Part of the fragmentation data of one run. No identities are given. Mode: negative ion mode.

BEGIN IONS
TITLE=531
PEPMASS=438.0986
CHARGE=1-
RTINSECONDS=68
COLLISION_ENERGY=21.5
99.9243 24
100.9320 26
115.9193 49
116.9271 20
144.9222 83
171.9457 9
320.0713 8
358.0877 19
393.1010 100
END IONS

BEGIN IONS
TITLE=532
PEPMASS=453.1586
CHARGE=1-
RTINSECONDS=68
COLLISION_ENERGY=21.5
100.9322 15
115.9192 30
158.9743 100
END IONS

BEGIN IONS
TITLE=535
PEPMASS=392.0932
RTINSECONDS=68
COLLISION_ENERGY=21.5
99.9242 100
100.9322 5
115.9193 13
116.9272 43
127.9557 12
128.0343 19
142.9434 4
160.9281 4
171.9453 30
320.0711 17
392.0909 19
END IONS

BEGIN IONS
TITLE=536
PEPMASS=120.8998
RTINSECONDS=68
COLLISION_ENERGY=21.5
51.0083 5
52.6241 6
60.4847 6
69.4257 20
69.4299 100
85.7884 6
87.9460 6
97.2640 7
END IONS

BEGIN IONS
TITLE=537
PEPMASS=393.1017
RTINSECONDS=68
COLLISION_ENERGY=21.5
65.9722 1
99.9243 4
100.9246 2
115.9195 1
116.9271 5
171.9458 12
172.9541 2
294.1453 1
296.9254 1
320.0722 5
321.0752 1
336.0311 2
375.0910 3
393.1011 100
END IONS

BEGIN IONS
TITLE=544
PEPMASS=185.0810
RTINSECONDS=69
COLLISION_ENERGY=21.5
94.9138 5
140.8987 10
141.0906 57
141.1268 9
156.8937 16
167.1067 7
185.0811 100
END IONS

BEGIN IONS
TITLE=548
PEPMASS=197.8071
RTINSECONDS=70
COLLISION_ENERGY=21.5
160.8408 9
162.8380 24
197.8072 100
END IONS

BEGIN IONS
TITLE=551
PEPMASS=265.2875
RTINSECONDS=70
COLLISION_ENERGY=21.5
96.9583 100
END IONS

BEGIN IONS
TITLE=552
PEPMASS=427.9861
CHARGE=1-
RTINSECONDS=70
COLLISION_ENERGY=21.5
162.8376 4
346.0329 5
348.0296 100
427.9872 5
END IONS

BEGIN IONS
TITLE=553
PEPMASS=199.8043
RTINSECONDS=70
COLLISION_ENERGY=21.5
162.8380 19
164.8350 13
199.8042 100
END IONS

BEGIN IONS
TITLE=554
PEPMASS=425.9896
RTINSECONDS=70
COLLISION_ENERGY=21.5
346.0325 100
425.9887 6
END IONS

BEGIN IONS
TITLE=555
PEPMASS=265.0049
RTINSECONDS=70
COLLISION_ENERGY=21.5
96.9583 100
END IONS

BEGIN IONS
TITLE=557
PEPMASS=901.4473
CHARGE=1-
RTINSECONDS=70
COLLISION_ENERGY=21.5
265.1477 100
END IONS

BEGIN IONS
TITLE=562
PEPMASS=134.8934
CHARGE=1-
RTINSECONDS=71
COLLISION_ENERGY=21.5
99.9240 1
134.8934 100
END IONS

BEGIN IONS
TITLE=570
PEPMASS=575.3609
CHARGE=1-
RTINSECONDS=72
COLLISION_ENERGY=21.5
69.0560 27
69.0603 18
265.1477 100
END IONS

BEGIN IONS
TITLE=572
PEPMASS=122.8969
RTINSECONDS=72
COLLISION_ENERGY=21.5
70.1552 100
78.2440 11
END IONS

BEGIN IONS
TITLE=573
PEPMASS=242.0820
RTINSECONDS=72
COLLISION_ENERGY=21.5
53.9517 2
84.9945 2
112.9840 5
116.9271 3
147.8686 6
155.8808 1
160.8406 4
162.8375 5
198.1577 4
242.0818 100
END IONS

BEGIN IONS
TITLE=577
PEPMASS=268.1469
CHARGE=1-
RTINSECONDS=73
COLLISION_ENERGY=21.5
81.9522 1
98.9546 1
141.0902 1
142.0941 1
221.8409 2
224.1732 3
268.1470 100
END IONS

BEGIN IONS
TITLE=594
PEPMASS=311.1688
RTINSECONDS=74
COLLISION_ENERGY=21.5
139.1115 15
171.1016 100
185.1174 6
201.1124 22
275.2017 13
293.2120 33
311.1693 89
END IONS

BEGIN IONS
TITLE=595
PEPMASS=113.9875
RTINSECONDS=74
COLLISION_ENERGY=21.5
68.9942 100
69.9976 76
70.9975 22
97.9297 14
113.9875 17
END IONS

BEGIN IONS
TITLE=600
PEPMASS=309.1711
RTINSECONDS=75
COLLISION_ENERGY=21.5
99.0073 10
137.0959 29
155.1065 15
171.1016 65
179.1062 4
193.1229 8
201.1125 4
209.1178 4
209.1531 6
219.1751 4
247.2074 3
265.2175 4
273.1859 3
291.1966 52
309.1733 100
END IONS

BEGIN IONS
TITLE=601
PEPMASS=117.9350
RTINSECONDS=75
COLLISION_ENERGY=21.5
70.9165 12
70.9208 16
94.9725 6
99.9243 100
100.9243 20
101.9224 9
END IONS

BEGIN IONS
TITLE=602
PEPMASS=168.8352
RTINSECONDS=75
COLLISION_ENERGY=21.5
81.0473 2
87.0201 2
88.0008 2
118.9023 2
120.8693 2
123.9719 2
125.0957 21
132.8667 6
134.8640 21
134.8932 18
168.8352 100
END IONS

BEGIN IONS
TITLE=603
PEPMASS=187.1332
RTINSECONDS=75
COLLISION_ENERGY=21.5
55.9762 2
59.0122 4
70.9012 8
70.9053 5
97.9298 4
98.9376 4
99.9242 9
113.9249 8
125.0958 31
141.1277 16
141.8671 3
142.9264 3
158.8921 4
159.8928 5
187.1329 100
END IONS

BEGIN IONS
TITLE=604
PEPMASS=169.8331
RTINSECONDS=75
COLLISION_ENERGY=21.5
125.0958 15
126.0992 5
132.8663 31
134.8641 100
134.8933 93
135.8930 6
169.8329 76
END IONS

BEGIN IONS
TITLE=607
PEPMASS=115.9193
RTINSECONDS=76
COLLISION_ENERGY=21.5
70.4648 2
99.9243 11
115.9193 100
END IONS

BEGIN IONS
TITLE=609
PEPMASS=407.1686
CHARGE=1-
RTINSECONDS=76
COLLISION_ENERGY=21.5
68.9942 8
112.9841 100
END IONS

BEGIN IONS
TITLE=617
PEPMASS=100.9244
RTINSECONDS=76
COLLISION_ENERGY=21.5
99.9243 47
100.9245 99
100.9321 100
101.0229 2
END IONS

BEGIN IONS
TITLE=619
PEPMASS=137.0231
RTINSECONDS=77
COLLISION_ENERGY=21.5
71.0281 3
88.8690 3
93.0330 8
137.0231 100
END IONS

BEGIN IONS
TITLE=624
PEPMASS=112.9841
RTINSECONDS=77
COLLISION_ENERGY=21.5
68.9942 100
112.9842 10
END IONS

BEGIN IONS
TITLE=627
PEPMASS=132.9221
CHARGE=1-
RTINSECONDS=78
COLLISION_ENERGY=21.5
100.9319 8
115.9193 100
116.9195 5
132.9220 23
END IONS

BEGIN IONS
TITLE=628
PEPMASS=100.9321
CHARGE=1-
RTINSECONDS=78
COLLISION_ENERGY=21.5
89.0203 1
100.9321 100
END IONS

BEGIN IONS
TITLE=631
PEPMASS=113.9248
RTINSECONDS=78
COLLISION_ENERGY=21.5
68.9942 72
69.9975 61
97.9298 6
113.9248 100
END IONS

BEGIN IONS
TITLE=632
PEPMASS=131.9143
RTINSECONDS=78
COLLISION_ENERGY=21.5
99.9243 30
100.9320 5
115.9192 100
END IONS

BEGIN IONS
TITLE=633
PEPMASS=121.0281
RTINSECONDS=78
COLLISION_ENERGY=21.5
69.0657 16
69.0699 36
121.0281 100
END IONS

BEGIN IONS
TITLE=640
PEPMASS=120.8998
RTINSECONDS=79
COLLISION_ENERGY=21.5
69.0733 100
112.9952 4
END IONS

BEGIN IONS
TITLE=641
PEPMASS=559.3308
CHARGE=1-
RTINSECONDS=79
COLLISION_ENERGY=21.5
265.1477 100
END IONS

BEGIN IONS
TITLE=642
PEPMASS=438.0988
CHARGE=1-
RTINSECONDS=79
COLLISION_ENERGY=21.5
53.9712 7
99.9242 33
100.9321 29
115.9193 51
116.9268 18
144.9224 76
160.0301 9
393.1008 100
END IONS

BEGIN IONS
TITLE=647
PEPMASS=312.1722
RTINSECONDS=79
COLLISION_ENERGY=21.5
139.1111 4
163.8390 6
171.1019 13
172.1053 11
186.1203 2
202.1159 3
206.8372 2
276.2064 3
294.2142 10
312.1716 100
END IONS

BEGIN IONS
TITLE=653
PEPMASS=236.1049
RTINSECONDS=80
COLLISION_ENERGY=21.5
70.9396 2
103.9188 5
166.0932 2
168.8412 2
199.8503 3
233.0969 2
236.1050 100
END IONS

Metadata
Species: Solanum lycopersicum
Acquired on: Thermo Q Exactive Plus Orbitrap
Study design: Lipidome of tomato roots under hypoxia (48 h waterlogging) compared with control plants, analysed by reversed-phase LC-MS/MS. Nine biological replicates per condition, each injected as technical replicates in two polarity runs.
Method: C30 reversed phase, negative mode
Material: roots
Treatment: control (no waterlogging)
Extract: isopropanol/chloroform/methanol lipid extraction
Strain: Moneymaker
Title: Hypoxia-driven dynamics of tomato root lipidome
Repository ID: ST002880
